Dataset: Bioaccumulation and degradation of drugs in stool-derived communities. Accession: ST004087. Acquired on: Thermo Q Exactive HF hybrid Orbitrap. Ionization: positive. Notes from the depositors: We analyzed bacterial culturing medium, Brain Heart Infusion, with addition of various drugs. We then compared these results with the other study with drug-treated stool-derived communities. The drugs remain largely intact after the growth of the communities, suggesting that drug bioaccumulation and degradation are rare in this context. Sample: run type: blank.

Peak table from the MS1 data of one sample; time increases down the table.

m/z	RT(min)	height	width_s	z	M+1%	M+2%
147.9837	3.50	3.1e4	3	-	-	-
155.0703	3.50	4.9e4	8	-	-	-
275.9598	3.50	4.3e4	4	-	-	-
90.0635	3.50	3.1e4	5	-	-	-
163.1247	3.51	6.8e4	13	-	-	-
228.1232	3.51	6.7e4	23	-	-	-
182.9947	3.52	4.6e4	5	-	-	-
193.9737	3.52	4.3e4	5	-	-	-
269.2113	3.52	3.6e4	4	-	-	-
185.1177	3.52	5.9e4	4	-	-	-
196.2182	3.52	5.0e4	8	-	-	-
205.1434	3.52	4.7e4	2	-	-	-
206.0669	3.52	3.6e4	5	-	-	-
100.9327	3.52	3.5e4	7	-	-	-
140.9971	3.52	3.4e4	4	-	-	-
348.0289	3.52	2.8e4	5	-	-	-
214.0344	3.53	1.7e5	5	-	-	-
214.1055	3.53	1.3e5	4	-	-	-
356.2795	3.53	5.5e4	24	-	-	-
196.1206	3.53	3.6e4	5	-	-	-
226.9751	3.53	3.5e4	4	-	-	-
156.1021	3.54	3.9e4	5	-	-	-
95.0608	3.54	3.5e4	2	-	-	-
131.0704	3.54	2.9e4	3	-	-	-
197.1174	3.54	4.8e4	16	-	-	-
332.1494	3.54	4.4e4	13	-	-	-
186.1126	3.54	3.6e4	7	-	-	-
200.9724	3.54	3.4e4	5	-	-	-
151.0755	3.54	3.0e4	4	-	-	-
184.9896	3.54	3.0e4	4	-	-	-
198.1768	3.55	1.3e5	12	-	-	-
313.8890	3.55	5.3e4	11	-	-	-
326.8736	3.55	4.3e4	2	-	-	-
261.8895	3.55	3.7e4	5	-	-	-
137.0001	3.55	3.2e4	3	-	-	-
177.1275	3.55	2.7e4	2	-	-	-
396.9031	3.56	1.1e5	9	-	-	-
196.1800	3.56	8.1e4	4	-	-	-
163.1410	3.56	6.7e4	7	-	-	-
332.9338	3.56	5.0e4	12	-	-	-
